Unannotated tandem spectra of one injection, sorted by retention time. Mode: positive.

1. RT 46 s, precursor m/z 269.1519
(110.0702 12)
(130.0838 6)
(136.0605 78)
(137.0460 100)
(151.0520 8)
(152.0551 5)
(164.0707 7)
(165.0864 7)
(169.0592 5)
(179.0444 25)
(180.0472 10)
(197.0552 90)
(197.0925 5)
(198.0551 10)
(198.9781 6)
(267.1343 7)
(269.1527 7)

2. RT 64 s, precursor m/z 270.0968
(110.0723 5)
(116.0686 5)
(134.0995 4)
(135.0319 5)
(136.0615 29)
(137.0453 100)
(138.0473 7)
(150.0543 4)
(152.0555 45)
(153.0372 5)
(157.0604 12)
(163.0954 3)

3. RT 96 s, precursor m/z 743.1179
(105.0685 10)
(122.0961 19)
(123.0990 2)
(540.0086 3)
(621.9340 2)
(622.0289 100)
(623.0310 10)

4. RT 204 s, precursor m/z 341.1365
(70.0654 4)
(84.0808 8)
(110.0700 7)
(111.0536 4)
(116.0718 4)
(129.1013 6)
(130.0639 4)
(136.0755 6)
(156.0739 4)
(213.1218 5)
(241.1241 4)
(284.1365 4)
(296.1127 7)
(298.1300 5)
(323.1672 5)
(324.1103 5)
(339.1616 4)
(341.1357 100)

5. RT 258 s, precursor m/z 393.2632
(107.0854 14)
(120.0803 16)
(133.1009 25)
(145.0986 19)
(147.1170 16)
(159.1163 22)
(171.1153 14)
(185.1317 15)
(187.1105 13)
(295.2041 21)
(309.2180 12)
(311.2357 14)
(321.2193 21)
(327.2333 12)
(339.2312 21)
(345.2411 15)
(375.2518 16)
(393.2637 100)

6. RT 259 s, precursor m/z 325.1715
(108.0818 4)
(110.0700 3)
(120.0802 5)
(122.0984 4)
(126.0914 9)
(136.0752 54)
(137.0765 7)
(145.0996 4)
(152.0564 4)
(164.0699 100)
(165.0707 8)
(166.0923 4)
(182.0806 21)
(208.1322 14)
(209.1383 4)
(294.1863 4)
(323.1981 8)
(323.2326 5)

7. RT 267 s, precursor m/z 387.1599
(84.0798 3)
(93.0680 2)
(120.0800 2)
(124.0760 5)
(126.0916 4)
(131.0794 2)
(134.0963 3)
(138.0920 5)
(147.0791 2)
(162.0915 2)
(180.1012 100)
(181.1049 11)
(227.1385 2)
(303.1641 2)
(371.2198 44)
(372.2165 6)
(385.2131 4)

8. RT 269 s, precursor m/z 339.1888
(122.0593 3)
(124.0746 4)
(136.0751 47)
(137.0786 2)
(138.0918 4)
(150.0532 5)
(152.0683 4)
(156.0835 2)
(164.0701 100)
(165.0729 5)
(182.0802 18)
(289.1555 4)
(337.2149 3)

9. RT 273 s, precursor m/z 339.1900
(110.0701 3)
(126.0922 3)
(136.0742 33)
(138.0904 2)
(139.1211 3)
(144.0809 2)
(164.0699 100)
(165.0715 4)
(180.0992 2)
(182.0803 27)
(206.1484 2)
(239.1791 3)

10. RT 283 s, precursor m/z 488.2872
(110.0709 11)
(120.0801 3)
(145.1030 2)
(156.0762 8)
(168.1025 4)
(178.0973 23)
(179.1015 2)
(180.1009 8)
(184.1089 5)
(196.1074 100)
(197.1101 14)
(345.1420 3)
(361.1923 7)
(362.1923 4)
(485.3040 7)
(486.2721 3)
(486.3119 4)
(488.2881 22)

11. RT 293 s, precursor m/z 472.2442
(124.0746 5)
(168.0649 7)
(180.1013 100)
(181.1045 10)
(303.1686 15)
(304.1731 4)
(347.1601 24)
(348.1631 5)

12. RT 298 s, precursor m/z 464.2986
(121.0643 7)
(135.0785 11)
(136.0604 20)
(137.0436 8)
(147.1134 11)
(152.0536 20)
(156.0790 8)
(163.1088 7)
(290.1010 6)
(308.1149 13)
(388.1817 7)
(420.2899 8)
(446.3038 9)
(447.2932 7)
(461.2639 12)
(462.2284 8)
(462.2797 18)
(464.2997 100)

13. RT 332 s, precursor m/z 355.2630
(93.0696 30)
(95.0853 54)
(105.0698 40)
(107.0850 58)
(119.0856 36)
(121.1006 54)
(133.1005 51)
(135.1163 59)
(145.1012 41)
(147.1165 43)
(149.1315 45)
(159.1155 96)
(161.1314 48)
(173.1319 38)
(175.1472 30)
(199.1487 38)
(213.1629 31)
(355.2645 100)

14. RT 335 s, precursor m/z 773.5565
(161.1325 6)
(175.1487 4)
(193.1213 9)
(247.1693 3)
(255.2102 17)
(256.2146 4)
(311.2370 9)
(329.2471 100)
(330.2513 24)
(331.2542 3)
(337.2528 3)
(347.2584 11)
(348.2606 3)
(353.2472 3)
(355.2636 20)
(356.2689 5)
(373.2739 14)
(374.2763 3)

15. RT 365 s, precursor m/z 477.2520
(133.1008 2)
(147.1172 3)
(159.1159 3)
(173.1321 3)
(175.1487 3)
(187.1479 3)
(337.2513 3)
(413.2367 8)
(428.2970 2)
(431.2482 34)
(432.2499 8)
(449.2572 100)
(450.2605 29)
(451.2598 5)
(467.2677 3)
(475.3440 3)

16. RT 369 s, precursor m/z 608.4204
(119.0867 6)
(135.1175 13)
(147.1176 7)
(149.1330 6)
(161.1324 18)
(175.1458 9)
(275.1994 9)
(357.2787 100)
(358.2824 28)
(359.2861 7)
(413.2344 13)
(431.2482 20)
(447.2429 24)
(449.2572 49)
(450.2626 13)
(465.2540 6)
(467.2701 14)
(468.2750 6)

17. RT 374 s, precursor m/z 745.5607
(135.1161 4)
(149.1318 29)
(163.1480 5)
(177.1627 6)
(189.1628 4)
(221.1524 4)
(257.2259 6)
(275.2367 11)
(299.2367 7)
(317.2474 100)
(318.2505 24)
(333.2418 4)
(335.2580 73)
(336.2607 18)
(339.2686 4)
(353.2693 11)
(357.2790 76)
(358.2822 17)

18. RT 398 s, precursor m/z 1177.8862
(339.2680 5)
(357.2789 100)
(358.2821 26)
(359.2850 3)
(375.2893 19)
(376.2927 5)
(767.5832 3)
(785.5939 15)
(786.5978 8)
(787.6008 2)

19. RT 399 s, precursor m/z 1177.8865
(339.2680 5)
(357.2788 100)
(358.2821 26)
(359.2846 3)
(375.2894 18)
(376.2925 5)
(767.5829 2)
(785.5934 12)
(786.5969 7)

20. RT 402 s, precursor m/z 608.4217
(195.1400 4)
(215.1785 5)
(221.1548 5)
(247.1677 4)
(339.2693 5)
(357.2784 100)
(358.2815 24)
(359.2827 4)
(394.2651 4)
(403.2672 4)
(413.2399 5)
(431.2469 19)
(432.2553 5)
(447.2452 6)
(449.2589 39)
(450.2612 9)
(467.2689 24)
(468.2709 8)

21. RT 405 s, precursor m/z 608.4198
(147.1166 4)
(161.1346 3)
(195.1380 4)
(215.1787 5)
(247.1676 5)
(275.1990 3)
(357.2788 100)
(358.2820 33)
(359.2863 4)
(403.2700 5)
(413.2349 6)
(431.2474 19)
(432.2531 4)
(447.2433 3)
(449.2566 55)
(450.2563 14)
(467.2688 30)
(468.2702 8)

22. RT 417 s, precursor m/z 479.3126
(95.0860 6)
(104.1092 8)
(149.0943 16)
(159.1176 6)
(161.1324 5)
(163.1476 6)
(173.1308 5)
(184.0704 17)
(187.1458 5)
(199.1467 5)
(449.2586 8)
(477.3111 6)
(479.3127 100)

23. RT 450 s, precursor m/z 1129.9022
(149.1323 3)
(163.1483 3)
(169.1214 2)
(177.1631 3)
(195.1379 3)
(209.1527 3)
(223.1684 3)
(245.2253 2)
(263.1985 3)
(323.2735 4)
(341.2842 14)
(342.2870 3)
(359.2943 100)
(360.2976 27)
(361.3004 3)

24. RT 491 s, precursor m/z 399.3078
(175.0171 10)
(231.0755 5)
(311.2938 14)
(399.3080 100)

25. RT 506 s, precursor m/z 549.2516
(344.0044 7)
(521.2562 5)
(531.2950 6)
(549.2490 100)

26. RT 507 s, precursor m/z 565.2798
(189.1640 2)
(203.1796 2)
(282.2742 3)
(300.2915 3)
(504.2437 2)
(506.2675 2)
(507.2431 5)
(533.2479 2)
(534.2591 3)
(563.2668 36)
(563.3928 2)
(565.2819 100)

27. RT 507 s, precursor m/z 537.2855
(133.0840 5)
(142.0255 7)
(282.2799 8)
(493.3176 5)
(509.2944 30)
(510.2930 15)
(522.2585 5)
(537.2847 100)

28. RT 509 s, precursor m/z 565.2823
(282.2786 2)
(300.2859 2)
(343.1964 1)
(504.2548 2)
(507.2401 3)
(508.2418 3)
(533.2597 2)
(535.2298 2)
(562.3647 1)
(563.2642 30)
(563.3702 2)
(565.2811 100)

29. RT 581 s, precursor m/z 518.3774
(190.9017 4)
(305.1309 20)
(306.1314 7)
(361.1924 100)
(362.1953 22)
(417.2536 48)
(418.2592 21)
(473.3170 22)
(474.3220 7)
(515.3509 5)

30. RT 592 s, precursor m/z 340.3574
(88.0753 19)
(340.3570 100)

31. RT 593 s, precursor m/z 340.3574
(88.0754 17)
(340.3575 100)

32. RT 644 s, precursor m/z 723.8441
(87.0446 47)
(117.0900 89)
(157.1241 77)
(175.1300 87)
(233.1792 45)
(313.1953 40)
(351.7391 47)
(389.2593 48)
(438.2906 45)
(447.2902 53)
(467.3119 54)
(496.3297 100)
(505.3319 47)
(525.8572 48)
(563.3783 86)
(621.4229 44)
(679.4551 52)
(721.4741 44)

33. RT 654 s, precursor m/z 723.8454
(117.0880 86)
(175.1315 100)
(380.2498 65)
(380.7471 63)
(438.2780 65)
(467.8118 65)
(496.3352 87)
(505.3370 65)
(563.3784 65)
(621.4184 63)
(622.4245 63)
(679.4532 65)

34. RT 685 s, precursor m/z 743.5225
(117.0896 56)
(158.9632 41)
(380.2535 41)
(389.2477 41)
(409.2661 59)
(447.2924 83)
(467.8057 53)
(496.3294 78)
(505.3388 46)
(525.3494 48)
(554.3698 45)
(563.3790 44)
(583.3923 47)
(621.4204 40)
(737.5051 68)
(740.8389 46)
(741.1744 96)
(741.4958 100)

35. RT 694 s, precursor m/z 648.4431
(90.9792 4)
(117.0902 7)
(158.9630 5)
(162.9970 9)
(226.9517 5)
(351.2256 4)
(389.2483 7)
(447.2956 7)
(448.3069 4)
(496.3316 6)
(583.4018 4)
(621.4213 5)
(646.4269 5)
(648.4437 100)

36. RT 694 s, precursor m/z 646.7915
(117.0898 54)
(158.9622 80)
(186.1208 48)
(226.9530 51)
(313.1995 47)
(371.2428 57)
(389.2459 66)
(409.2671 66)
(438.2913 51)
(447.2898 64)
(467.3142 92)
(496.8376 58)
(505.3342 60)
(513.3900 55)
(563.3712 46)
(621.4210 100)

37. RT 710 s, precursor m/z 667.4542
(90.9761 13)
(115.0759 8)
(129.9870 8)
(158.9634 25)
(175.1313 7)
(226.9486 29)
(331.2099 6)
(380.2455 6)
(389.2527 6)
(409.7669 10)
(447.2911 8)
(467.3195 7)
(554.3851 5)
(583.4160 5)
(603.4103 6)
(621.4246 8)
(667.4567 100)

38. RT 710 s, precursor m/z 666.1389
(90.9769 26)
(158.9646 60)
(162.9967 21)
(200.1197 12)
(226.9507 100)
(233.1718 13)
(371.2382 13)
(389.2496 16)
(437.2809 13)
(438.2835 16)
(447.2878 15)
(495.2660 23)
(496.8307 13)
(505.3384 17)
(563.3863 19)
(663.4352 26)

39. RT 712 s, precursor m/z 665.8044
(117.0910 23)
(157.1021 16)
(158.9640 75)
(226.9519 100)
(351.2238 17)
(371.2372 14)
(409.2647 13)
(409.7722 18)
(495.2596 29)
(496.2833 16)
(496.3310 21)
(505.3363 22)
(551.3235 38)
(554.3658 14)
(563.3794 32)
(607.4019 22)
(663.4200 29)
(663.4673 21)

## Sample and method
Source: Rattus norvegicus
MS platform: impact
Sample: material: cecal content; method: C18 reversed-phase UHPLC, positive mode, Bruker maXis Impact
